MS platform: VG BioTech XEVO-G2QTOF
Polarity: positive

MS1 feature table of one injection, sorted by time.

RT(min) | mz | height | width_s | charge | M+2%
4.27 | 950.282 | 1.6e2 | 1 | - | -
4.28 | 185.074 | 1.3e2 | 2 | - | -
4.28 | 423.281 | 1.2e2 | 1 | - | -
4.28 | 169.980 | 2.7e2 | 4 | - | -
4.28 | 109.102 | 2.3e2 | 6 | - | -
4.28 | 450.112 | 2.0e2 | 1 | - | -
4.28 | 182.986 | 1.5e2 | 7 | - | -
4.28 | 169.084 | 1.4e2 | 1 | - | -
4.28 | 949.248 | 2.2e2 | 1 | - | -
4.28 | 355.114 | 1.8e2 | 2 | - | -
4.28 | 155.108 | 1.6e2 | 10 | - | -
4.28 | 207.068 | 1.5e2 | 1 | - | -
4.28 | 149.928 | 1.2e2 | 4 | - | -
4.29 | 169.975 | 3.7e2 | 2 | - | -
4.29 | 163.036 | 2.5e2 | 1 | - | -
4.29 | 949.276 | 2.2e2 | 3 | - | -
4.29 | 111.079 | 1.2e2 | 3 | - | -
4.29 | 223.988 | 1.6e2 | 3 | - | -
4.29 | 371.206 | 3.8e2 | 1 | - | -
4.29 | 592.300 | 3.7e2 | 3 | 1 | -
4.29 | 185.080 | 3.5e2 | 3 | - | -
4.29 | 139.072 | 1.8e2 | 3 | - | -
4.30 | 139.076 | 3.1e2 | 2 | - | -
4.30 | 841.343 | 2.5e2 | 1 | - | -
4.30 | 341.136 | 2.2e2 | 2 | - | -
4.30 | 348.150 | 2.1e2 | 1 | - | -
4.31 | 841.382 | 1.9e2 | 1 | - | -
4.31 | 186.957 | 3.5e2 | 6 | - | -
4.31 | 610.309 | 3.0e2 | 1 | - | -
4.31 | 175.076 | 1.8e2 | 3 | - | -
4.31 | 857.338 | 1.6e2 | 3 | - | -
4.31 | 158.004 | 1.6e2 | 3 | - | -
4.31 | 595.162 | 4.3e2 | 3 | - | -
4.31 | 163.040 | 2.0e2 | 3 | - | -
4.32 | 169.977 | 4.0e2 | 2 | - | -
4.32 | 128.948 | 3.5e2 | 1 | - | -
4.32 | 112.017 | 2.8e2 | 2 | - | -
4.32 | 340.155 | 1.5e2 | 2 | - | -
4.32 | 171.994 | 1.3e2 | 1 | - | -
4.32 | 595.175 | 3.9e2 | 1 | - | -
4.32 | 841.354 | 2.6e2 | 1 | 1 | -
4.32 | 110.022 | 2.2e2 | 2 | - | -
4.33 | 398.186 | 1.6e2 | 1 | - | -
4.33 | 111.520 | 1.4e2 | 2 | - | -
4.33 | 169.083 | 1.2e2 | 1 | - | -
4.33 | 130.968 | 3.0e2 | 3 | - | -
4.33 | 404.185 | 2.0e2 | 1 | - | -
4.33 | 141.092 | 3.1e2 | 2 | - | -
4.33 | 197.119 | 1.5e2 | 4 | - | -
4.34 | 595.143 | 1.3e2 | 1 | - | -
4.34 | 182.986 | 1.3e2 | 2 | - | -
4.34 | 163.038 | 2.6e2 | 2 | - | -
4.34 | 90.505 | 1.7e2 | 1 | - | -
4.34 | 157.999 | 1.6e2 | 2 | - | -
4.35 | 371.206 | 3.1e2 | 2 | - | -
4.35 | 449.110 | 2.6e2 | 6 | - | -
4.35 | 171.992 | 1.5e2 | 3 | - | -
4.35 | 167.106 | 1.2e2 | 2 | - | -
4.35 | 153.124 | 1.8e2 | 1 | - | -
4.35 | 621.364 | 1.6e2 | 2 | - | -
4.36 | 409.163 | 3.0e2 | 4 | - | -
4.36 | 441.290 | 2.4e2 | 1 | - | -
4.36 | 459.298 | 1.6e2 | 2 | - | -
4.36 | 192.148 | 3.3e2 | 3 | - | -
4.37 | 603.362 | 2.4e2 | 1 | - | -
4.37 | 416.258 | 2.0e2 | 3 | - | -
4.37 | 551.231 | 1.4e2 | 2 | - | -
4.37 | 469.261 | 4.3e2 | 2 | - | -
4.37 | 371.202 | 3.8e2 | 1 | - | -
4.37 | 137.095 | 3.1e2 | 3 | - | -
4.37 | 441.306 | 1.9e2 | 1 | - | -
4.37 | 170.092 | 1.3e2 | 2 | - | -
4.37 | 585.253 | 3.1e2 | 3 | - | -
4.37 | 586.235 | 2.5e2 | 1 | - | -
4.37 | 163.034 | 1.6e2 | 4 | - | -
4.37 | 405.125 | 1.5e2 | 3 | - | -
4.38 | 163.043 | 2.0e2 | 2 | - | -
4.38 | 567.226 | 1.8e2 | 3 | - | -
4.38 | 187.098 | 1.6e2 | 3 | - | -
4.38 | 450.105 | 1.3e2 | 1 | - | -
4.39 | 181.119 | 1.7e2 | 3 | - | -
4.39 | 449.092 | 1.6e2 | 1 | - | -
4.39 | 148.062 | 1.6e2 | 2 | - | -
4.39 | 184.982 | 1.5e2 | 1 | - | -
4.39 | 195.134 | 1.2e2 | 3 | - | -
4.40 | 128.947 | 2.1e2 | 1 | - | -
4.40 | 308.088 | 1.8e2 | 1 | - | -
4.40 | 371.193 | 1.6e2 | 3 | - | -
4.40 | 592.292 | 1.4e2 | 3 | - | -
4.40 | 110.023 | 3.1e2 | 1 | - | -
4.40 | 154.989 | 2.1e2 | 2 | - | -
4.40 | 141.092 | 3.2e2 | 3 | - | -
4.40 | 626.297 | 1.7e2 | 2 | - | -
4.41 | 435.161 | 3.0e2 | 2 | - | -
4.41 | 181.123 | 1.4e2 | 3 | - | -
4.41 | 202.946 | 1.3e2 | 3 | - | -
4.43 | 89.506 | 1.6e2 | 2 | - | -
4.43 | 109.100 | 1.4e2 | 2 | - | -
4.43 | 90.505 | 1.3e2 | 3 | - | -
4.43 | 102.033 | 1.2e2 | 3 | - | -
4.44 | 186.956 | 3.2e2 | 4 | - | -
4.44 | 141.957 | 1.5e2 | 4 | - | -
4.44 | 549.165 | 2.6e2 | 3 | - | -
4.44 | 549.228 | 1.7e2 | 4 | - | -
4.44 | 451.253 | 1.2e2 | 3 | - | -
4.44 | 327.235 | 1.2e2 | 3 | - | -
4.45 | 608.294 | 1.3e2 | 1 | - | -
4.45 | 130.965 | 3.8e2 | 2 | - | -
4.45 | 128.950 | 3.3e2 | 5 | - | -
4.45 | 199.986 | 1.5e2 | 2 | - | -
4.45 | 934.279 | 1.3e2 | 2 | - | -
4.45 | 933.235 | 1.3e2 | 2 | - | -
4.45 | 153.129 | 1.8e2 | 1 | - | -
4.45 | 184.987 | 1.6e2 | 3 | - | -
4.46 | 933.277 | 2.0e2 | 1 | - | -
4.46 | 197.116 | 1.7e2 | 1 | - | -
4.46 | 154.986 | 1.5e2 | 2 | - | -
4.46 | 796.359 | 1.2e2 | 1 | - | -
4.46 | 426.149 | 2.4e2 | 3 | - | -
4.46 | 158.002 | 2.1e2 | 14 | - | -
4.46 | 182.981 | 1.5e2 | 2 | - | -
4.46 | 549.207 | 2.4e2 | 1 | - | -
4.47 | 163.039 | 3.2e2 | 5 | - | -
4.47 | 371.205 | 2.5e2 | 3 | - | -
4.47 | 711.259 | 1.3e2 | 1 | - | -
4.47 | 137.098 | 1.9e2 | 2 | - | -
4.47 | 182.985 | 1.9e2 | 1 | - | -
4.48 | 184.985 | 2.9e2 | 1 | - | -
4.48 | 186.958 | 2.2e2 | 2 | - | -
4.48 | 154.990 | 1.6e2 | 1 | - | -
4.49 | 171.993 | 2.0e2 | 3 | - | -
4.49 | 149.930 | 1.4e2 | 10 | - | -
4.49 | 583.217 | 1.2e2 | 1 | - | -
4.49 | 409.160 | 3.0e2 | 2 | - | -
4.49 | 181.122 | 2.0e2 | 2 | - | -
4.49 | 153.127 | 1.9e2 | 1 | - | -
4.49 | 648.218 | 3.4e2 | 1 | - | -
4.49 | 711.249 | 1.7e2 | 1 | - | -
4.49 | 365.143 | 1.4e2 | 2 | - | -
4.49 | 712.253 | 1.4e2 | 2 | - | -
4.49 | 796.370 | 1.2e2 | 2 | - | -
4.50 | 594.307 | 3.0e2 | 3 | - | -
4.50 | 192.147 | 2.0e2 | 2 | - | -
4.50 | 630.196 | 1.8e2 | 2 | - | -
4.50 | 592.310 | 2.7e2 | 1 | - | -
4.50 | 137.094 | 1.8e2 | 5 | - | -
4.50 | 130.969 | 1.6e2 | 4 | - | -
4.50 | 711.285 | 1.6e2 | 1 | - | -
4.51 | 592.289 | 4.2e2 | 1 | - | -
4.51 | 577.298 | 3.0e2 | 2 | - | -
4.51 | 135.114 | 2.0e2 | 1 | - | -
4.51 | 594.295 | 1.8e2 | 4 | - | -
4.51 | 568.223 | 1.2e2 | 2 | - | -
4.51 | 711.261 | 2.1e2 | 2 | - | -
4.51 | 739.324 | 1.4e2 | 3 | - | -
4.52 | 233.115 | 2.8e2 | 3 | - | -
4.52 | 739.360 | 2.7e2 | 2 | 1 | -
4.52 | 469.152 | 2.6e2 | 3 | - | -
4.52 | 595.307 | 1.6e2 | 1 | - | -
4.52 | 648.197 | 1.5e2 | 2 | - | -
4.52 | 648.228 | 1.2e2 | 3 | - | -
4.52 | 251.125 | 3.2e2 | 2 | - | -
4.52 | 739.346 | 3.0e2 | 3 | - | -
4.52 | 648.208 | 2.3e2 | 4 | - | -
4.53 | 194.157 | 2.5e2 | 3 | - | -
4.53 | 411.162 | 2.2e2 | 3 | - | -
4.53 | 215.108 | 1.8e2 | 4 | - | -
4.53 | 418.272 | 1.6e2 | 3 | - | -
4.54 | 365.146 | 1.4e2 | 4 | - | -
4.54 | 569.235 | 1.6e2 | 2 | - | -
4.54 | 405.130 | 1.4e2 | 3 | - | -
4.55 | 207.063 | 1.6e2 | 3 | - | -
4.56 | 810.358 | 1.6e2 | 3 | - | -
4.56 | 411.171 | 1.2e2 | 2 | - | -
4.56 | 574.288 | 3.7e2 | 3 | - | -
4.57 | 186.953 | 2.0e2 | 3 | - | -
4.57 | 147.931 | 1.8e2 | 1 | - | -
4.57 | 551.205 | 1.8e2 | 1 | - | -
4.57 | 139.988 | 1.6e2 | 5 | - | -
4.57 | 625.300 | 1.9e2 | 2 | - | -
4.57 | 593.284 | 1.6e2 | 3 | - | -
4.57 | 188.955 | 1.3e2 | 1 | - | -
4.57 | 551.229 | 4.1e2 | 4 | 1 | -
4.57 | 574.270 | 2.3e2 | 4 | 1 | -
4.57 | 169.973 | 2.1e2 | 4 | - | -
4.57 | 182.982 | 1.9e2 | 2 | - | -
4.57 | 171.992 | 1.7e2 | 1 | - | -
4.57 | 443.315 | 1.4e2 | 1 | - | -
4.57 | 594.302 | 1.3e2 | 1 | - | -
4.58 | 167.071 | 2.4e2 | 1 | - | -
4.58 | 469.256 | 1.9e2 | 5 | - | -
4.58 | 184.985 | 1.9e2 | 2 | - | -
4.58 | 195.138 | 1.2e2 | 6 | - | -
4.58 | 592.279 | 3.3e2 | 3 | - | -
4.58 | 153.127 | 3.0e2 | 4 | - | -
4.58 | 593.300 | 2.9e2 | 3 | - | -
4.58 | 550.233 | 2.1e2 | 1 | - | -
4.58 | 592.311 | 2.1e2 | 1 | - | -
4.58 | 190.960 | 1.2e2 | 2 | - | -
4.59 | 565.207 | 1.7e2 | 1 | - | -
4.59 | 451.236 | 1.3e2 | 5 | - | -
4.62 | 286.640 | 2.2e2 | 4 | - | -
4.63 | 777.257 | 4.3e2 | 4 | - | -
4.63 | 505.202 | 1.9e2 | 2 | - | -
4.63 | 433.231 | 1.4e2 | 2 | - | -
4.63 | 173.156 | 1.2e2 | 3 | - | -
4.64 | 572.260 | 2.2e2 | 4 | - | -
4.65 | 459.295 | 3.3e2 | 2 | - | -
4.65 | 592.301 | 3.1e2 | 3 | - | -
4.65 | 423.112 | 1.9e2 | 2 | - | -
4.65 | 169.977 | 3.0e2 | 1 | - | -
4.65 | 441.287 | 2.4e2 | 2 | - | -
4.65 | 175.150 | 1.9e2 | 3 | - | -
4.65 | 777.282 | 1.5e2 | 3 | 1 | -
4.65 | 199.987 | 1.4e2 | 2 | - | -
4.65 | 576.302 | 2.7e2 | 1 | - | -
4.65 | 648.205 | 2.1e2 | 3 | - | -
4.65 | 169.087 | 1.9e2 | 1 | - | -
4.65 | 154.991 | 1.8e2 | 6 | - | -
4.65 | 459.280 | 1.8e2 | 2 | - | -
4.65 | 594.299 | 1.7e2 | 2 | - | -
4.65 | 610.286 | 1.7e2 | 1 | - | -
4.65 | 184.981 | 1.3e2 | 4 | - | -
4.66 | 243.085 | 2.2e2 | 3 | - | -
4.66 | 572.269 | 1.5e2 | 4 | - | -
4.66 | 594.285 | 1.2e2 | 3 | - | -
4.66 | 181.117 | 1.3e2 | 1 | - | -
4.66 | 777.240 | 2.8e2 | 4 | - | -
4.66 | 125.095 | 2.7e2 | 3 | - | -
4.66 | 236.143 | 1.7e2 | 5 | - | -
4.66 | 794.335 | 1.5e2 | 3 | - | -
4.66 | 171.990 | 1.2e2 | 1 | - | -
4.67 | 130.964 | 3.2e2 | 5 | - | -
4.67 | 163.041 | 2.4e2 | 2 | - | -
4.67 | 576.293 | 1.8e2 | 1 | - | -
4.67 | 119.087 | 1.6e2 | 1 | - | -
4.67 | 630.195 | 3.0e2 | 3 | - | -
4.67 | 89.508 | 1.6e2 | 2 | - | -
4.67 | 497.243 | 1.3e2 | 2 | - | -
4.67 | 327.233 | 2.2e2 | 1 | - | -
4.67 | 441.295 | 4.3e2 | 3 | - | -
4.67 | 130.967 | 3.4e2 | 1 | - | -
4.67 | 459.302 | 3.1e2 | 1 | - | -
4.68 | 648.218 | 1.9e2 | 2 | - | -
4.68 | 171.104 | 1.5e2 | 2 | - | -
4.68 | 169.971 | 1.4e2 | 1 | - | -
4.68 | 186.961 | 1.3e2 | 1 | - | -
4.68 | 253.142 | 2.8e2 | 3 | - | -
4.68 | 425.277 | 1.3e2 | 2 | - | -
4.69 | 169.976 | 3.4e2 | 2 | - | -
4.69 | 211.134 | 2.1e2 | 3 | - | -
4.69 | 327.235 | 2.0e2 | 1 | - | -
4.69 | 630.202 | 1.9e2 | 1 | - | -
4.69 | 592.289 | 3.9e2 | 2 | - | -
4.69 | 186.955 | 2.4e2 | 4 | - | -
4.69 | 442.305 | 1.6e2 | 1 | - | -
4.69 | 143.067 | 1.3e2 | 1 | - | -
4.69 | 460.297 | 1.3e2 | 4 | - | -
4.69 | 175.146 | 1.9e2 | 2 | - | -
4.69 | 569.228 | 1.8e2 | 1 | - | -
4.69 | 738.341 | 1.9e2 | 3 | - | -
4.69 | 181.120 | 1.3e2 | 1 | - | -
4.70 | 169.085 | 4.3e2 | 2 | - | -
4.70 | 737.348 | 2.1e2 | 1 | - | -
4.70 | 182.984 | 1.7e2 | 5 | - | -
4.70 | 128.954 | 1.3e2 | 1 | - | -
4.70 | 737.322 | 3.6e2 | 2 | - | -
4.70 | 130.969 | 3.1e2 | 2 | - | -
4.70 | 143.070 | 2.5e2 | 1 | - | -
4.70 | 552.241 | 1.8e2 | 2 | - | -
4.70 | 608.267 | 1.5e2 | 1 | - | -
4.71 | 453.262 | 2.5e2 | 3 | - | -
4.71 | 253.150 | 1.8e2 | 2 | - | -
4.71 | 567.235 | 1.5e2 | 2 | 1 | -
4.71 | 327.227 | 2.6e2 | 2 | - | -
4.71 | 165.127 | 2.1e2 | 2 | - | -
4.71 | 110.016 | 2.0e2 | 2 | - | -
4.71 | 345.252 | 2.0e2 | 1 | - | -
4.71 | 309.213 | 1.6e2 | 1 | - | -
4.71 | 551.252 | 3.4e2 | 2 | - | -
4.71 | 141.959 | 1.7e2 | 1 | - | -
4.71 | 549.216 | 1.3e2 | 2 | - | -
4.71 | 169.978 | 3.1e2 | 5 | - | -
4.71 | 471.283 | 1.6e2 | 2 | - | -
4.71 | 425.286 | 1.3e2 | 1 | - | -
4.72 | 345.242 | 2.0e2 | 2 | - | -
4.72 | 534.218 | 1.8e2 | 2 | - | -
4.72 | 408.256 | 2.0e2 | 1 | - | -
4.72 | 127.038 | 1.7e2 | 1 | - | -
4.72 | 195.137 | 1.6e2 | 1 | - | -
4.72 | 502.265 | 1.5e2 | 1 | - | -
4.72 | 569.254 | 1.2e2 | 2 | - | -
4.72 | 737.368 | 2.3e2 | 2 | - | -
4.72 | 267.170 | 1.7e2 | 1 | - | -
4.72 | 157.998 | 1.6e2 | 3 | - | -
4.72 | 309.226 | 1.3e2 | 2 | - | -
4.73 | 552.251 | 2.9e2 | 2 | - | -
4.73 | 327.231 | 1.4e2 | 2 | - | -
4.73 | 567.217 | 1.3e2 | 1 | - | -
4.73 | 209.152 | 2.4e2 | 3 | - | -
4.73 | 182.984 | 1.8e2 | 2 | - | -
4.73 | 737.332 | 1.5e2 | 2 | - | -
4.73 | 149.930 | 1.3e2 | 4 | - | -
4.74 | 421.182 | 2.3e2 | 2 | - | -
4.74 | 102.033 | 2.2e2 | 2 | - | -
4.74 | 381.141 | 1.8e2 | 2 | - | -
4.74 | 202.955 | 1.4e2 | 2 | - | -
4.74 | 112.017 | 3.2e2 | 2 | - | -
4.74 | 435.263 | 1.6e2 | 2 | - | -
4.74 | 188.958 | 1.4e2 | 2 | - | -
4.74 | 533.208 | 1.4e2 | 1 | - | -
4.74 | 458.216 | 1.9e2 | 1 | - | -
4.75 | 133.101 | 3.2e2 | 1 | - | -
4.75 | 171.990 | 1.3e2 | 7 | - | -
4.75 | 423.282 | 1.2e2 | 2 | - | -
4.75 | 495.165 | 2.4e2 | 2 | - | -
4.75 | 209.159 | 1.7e2 | 1 | - | -
4.75 | 609.290 | 1.6e2 | 1 | - | -
4.75 | 502.274 | 1.4e2 | 2 | - | -
4.75 | 407.253 | 2.2e2 | 1 | - | -
4.76 | 335.118 | 2.1e2 | 4 | - | -
4.76 | 163.038 | 2.1e2 | 1 | - | -
4.76 | 421.199 | 1.9e2 | 1 | - | -
4.76 | 128.951 | 3.0e2 | 4 | - | -
4.76 | 567.228 | 2.1e2 | 3 | - | -
4.76 | 197.115 | 1.4e2 | 2 | - | -
4.76 | 439.203 | 4.0e2 | 1 | - | -
4.76 | 90.504 | 1.5e2 | 1 | - | -
4.77 | 209.155 | 2.3e2 | 1 | - | -
4.77 | 154.991 | 2.2e2 | 1 | - | -
4.77 | 608.293 | 2.2e2 | 5 | - | -
4.77 | 487.278 | 2.1e2 | 2 | - | -
4.77 | 441.276 | 1.8e2 | 2 | - | -
4.77 | 455.261 | 1.6e2 | 6 | - | -
4.77 | 783.372 | 1.4e2 | 2 | - | -
4.77 | 439.185 | 2.3e2 | 2 | - | -
4.77 | 648.212 | 2.1e2 | 2 | - | -
4.77 | 435.257 | 2.1e2 | 2 | - | -
4.77 | 153.126 | 1.3e2 | 3 | - | -
4.78 | 610.315 | 2.7e2 | 3 | - | -
4.78 | 777.257 | 2.6e2 | 2 | - | -
4.78 | 141.093 | 2.1e2 | 1 | - | -
4.78 | 723.349 | 1.3e2 | 4 | 1 | -
4.78 | 544.227 | 1.2e2 | 2 | - | -
4.78 | 187.101 | 3.3e2 | 3 | - | -
4.78 | 610.282 | 1.4e2 | 4 | - | -
4.78 | 151.075 | 3.5e2 | 4 | - | -
4.78 | 459.293 | 3.1e2 | 3 | - | -
4.78 | 123.082 | 2.6e2 | 3 | - | -
4.78 | 187.098 | 2.6e2 | 3 | - | -
4.78 | 610.301 | 2.1e2 | 4 | - | -
4.78 | 205.074 | 1.2e2 | 4 | - | -
4.79 | 489.292 | 3.9e2 | 3 | - | -
4.79 | 472.283 | 3.0e2 | 3 | - | -
4.79 | 487.260 | 2.8e2 | 3 | - | -
4.79 | 551.226 | 2.5e2 | 3 | - | -
4.79 | 459.318 | 2.0e2 | 3 | - | -
4.79 | 533.231 | 1.7e2 | 2 | - | -
4.79 | 625.217 | 1.6e2 | 4 | - | -
4.79 | 473.280 | 1.6e2 | 5 | - | -
4.79 | 155.102 | 1.3e2 | 2 | - | -
4.79 | 209.150 | 1.2e2 | 3 | - | -
4.79 | 111.022 | 3.8e2 | 3 | - | -
4.79 | 570.232 | 2.4e2 | 4 | 1 | -
4.79 | 141.090 | 2.2e2 | 2 | - | -
4.79 | 205.069 | 2.0e2 | 3 | - | -
4.79 | 235.165 | 1.4e2 | 3 | - | -
4.79 | 139.078 | 1.3e2 | 4 | - | -
4.79 | 365.143 | 1.2e2 | 7 | - | -
4.82 | 299.168 | 2.0e2 | 2 | - | -
4.82 | 625.286 | 1.4e2 | 4 | - | -
4.82 | 663.314 | 1.2e2 | 4 | - | -
4.82 | 624.293 | 3.1e2 | 4 | - | -
4.82 | 570.248 | 2.9e2 | 4 | - | -
4.82 | 624.269 | 2.5e2 | 4 | - | -
4.82 | 721.344 | 1.6e2 | 3 | - | -
4.82 | 190.957 | 1.3e2 | 3 | - | -
4.82 | 987.472 | 1.2e2 | 1 | - | -
4.82 | 405.280 | 2.9e2 | 6 | - | -
4.82 | 153.128 | 1.8e2 | 3 | - | -
4.82 | 149.932 | 1.7e2 | 3 | - | -
4.82 | 457.196 | 1.7e2 | 3 | - | -
4.82 | 158.006 | 1.3e2 | 3 | - | -
4.83 | 89.506 | 1.3e2 | 2 | - | -
4.83 | 154.988 | 2.1e2 | 1 | - | -
4.83 | 125.094 | 2.0e2 | 7 | - | -
4.83 | 245.116 | 1.9e2 | 3 | - | -
4.83 | 442.302 | 1.6e2 | 2 | - | -
4.83 | 127.039 | 1.3e2 | 5 | - | -
4.84 | 128.952 | 2.5e2 | 1 | - | -
4.84 | 471.286 | 2.3e2 | 2 | - | -
4.84 | 186.958 | 2.0e2 | 6 | - | -
4.84 | 721.321 | 1.7e2 | 3 | - | -
4.84 | 607.147 | 1.5e2 | 4 | - | -
4.84 | 327.236 | 2.9e2 | 3 | - | -
4.84 | 471.268 | 2.2e2 | 2 | - | -
4.84 | 567.237 | 2.0e2 | 2 | - | -
4.84 | 439.204 | 1.6e2 | 2 | - | -
4.84 | 551.218 | 2.4e2 | 1 | - | -
4.84 | 175.147 | 2.2e2 | 2 | - | -
